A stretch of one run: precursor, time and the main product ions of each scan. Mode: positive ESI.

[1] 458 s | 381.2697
168.871 = 40%; 214.255 = 100%; 218.976 = 80%; 266.138 = 43%; 340.999 = 48%; 352.785 = 43%; 363.313 = 27%; 379.178 = 28%; 379.282 = 50%

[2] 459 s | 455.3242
121.105 = 97%; 127.074 = 56%; 183.104 = 43%; 205.158 = 71%; 221.031 = 63%; 311.298 = 79%; 359.182 = 51%; 394.703 = 100%; 407.700 = 75%; 411.210 = 37%; 428.838 = 19%; 453.315 = 67%

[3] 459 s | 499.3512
81.092 = 29%; 180.912 = 18%; 210.123 = 14%; 227.196 = 26%; 285.074 = 28%; 319.173 = 21%; 368.874 = 16%; 418.719 = 20%; 457.268 = 15%; 457.334 = 17%; 466.837 = 16%; 470.108 = 15%; 497.350 = 20%; 499.355 = 100%

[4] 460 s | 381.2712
159.079 = 69%; 245.080 = 58%; 309.272 = 21%; 363.300 = 38%; 373.225 = 52%; 379.277 = 38%; 379.316 = 31%; 381.276 = 100%

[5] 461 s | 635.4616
283.955 = 6%; 291.262 = 6%; 309.239 = 6%; 309.279 = 100%; 310.281 = 11%; 311.280 = 7%; 415.264 = 4%; 474.289 = 4%; 540.310 = 6%; 632.358 = 5%; 633.384 = 8%; 633.419 = 6%; 633.784 = 5%; 635.470 = 15%

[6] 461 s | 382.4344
123.042 = 3%; 184.891 = 4%; 199.076 = 2%; 214.251 = 3%; 218.978 = 5%; 308.289 = 4%; 323.297 = 3%; 325.287 = 3%; 341.813 = 3%; 360.189 = 2%; 363.298 = 4%; 365.226 = 3%; 380.199 = 2%; 382.439 = 100%

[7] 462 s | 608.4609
134.089 = 2%; 149.134 = 3%; 213.079 = 2%; 227.020 = 3%; 309.277 = 100%; 310.283 = 15%; 311.286 = 8%; 339.219 = 3%; 344.236 = 3%; 551.801 = 3%; 590.423 = 2%; 591.442 = 16%; 592.445 = 7%; 605.904 = 2%

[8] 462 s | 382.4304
109.099 = 82%; 158.996 = 59%; 183.066 = 67%; 212.233 = 78%; 245.195 = 69%; 257.071 = 61%; 293.101 = 64%; 338.170 = 64%; 339.179 = 81%; 340.186 = 60%; 341.180 = 68%; 357.196 = 88%; 363.305 = 59%; 367.334 = 100%

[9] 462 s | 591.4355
133.083 = 10%; 167.145 = 9%; 309.275 = 100%; 310.281 = 50%; 311.283 = 5%; 311.301 = 7%; 335.301 = 5%; 339.222 = 5%; 344.831 = 7%; 471.327 = 5%; 473.179 = 5%; 473.205 = 5%; 588.427 = 8%; 589.399 = 9%

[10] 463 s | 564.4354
89.062 = 3%; 283.258 = 2%; 309.277 = 100%; 310.283 = 19%; 311.283 = 2%; 338.264 = 3%; 353.248 = 3%; 405.214 = 3%; 418.288 = 3%; 460.365 = 3%; 485.379 = 4%; 547.422 = 23%; 548.421 = 9%; 549.430 = 3%

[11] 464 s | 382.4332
118.977 = 28%; 171.110 = 28%; 189.008 = 36%; 191.004 = 30%; 207.097 = 28%; 214.251 = 39%; 227.088 = 38%; 232.054 = 32%; 336.130 = 33%; 337.174 = 45%; 338.339 = 46%; 340.178 = 39%; 359.194 = 100%; 379.045 = 29%

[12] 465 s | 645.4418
252.165 = 38%; 295.184 = 64%; 309.276 = 42%; 361.177 = 42%; 362.186 = 49%; 362.961 = 42%; 364.828 = 49%; 382.314 = 41%; 429.249 = 58%; 465.269 = 39%; 485.351 = 47%; 506.917 = 39%; 551.443 = 49%; 615.409 = 100%

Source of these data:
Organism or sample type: Homo sapiens
Instrument: maXis
Sample: material: facial skin swab; extract: ethanol-water 1:1; method: C18 reverse phase, ESI positive, maXis; clinical group: healthy
Data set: Shiseido skin samples
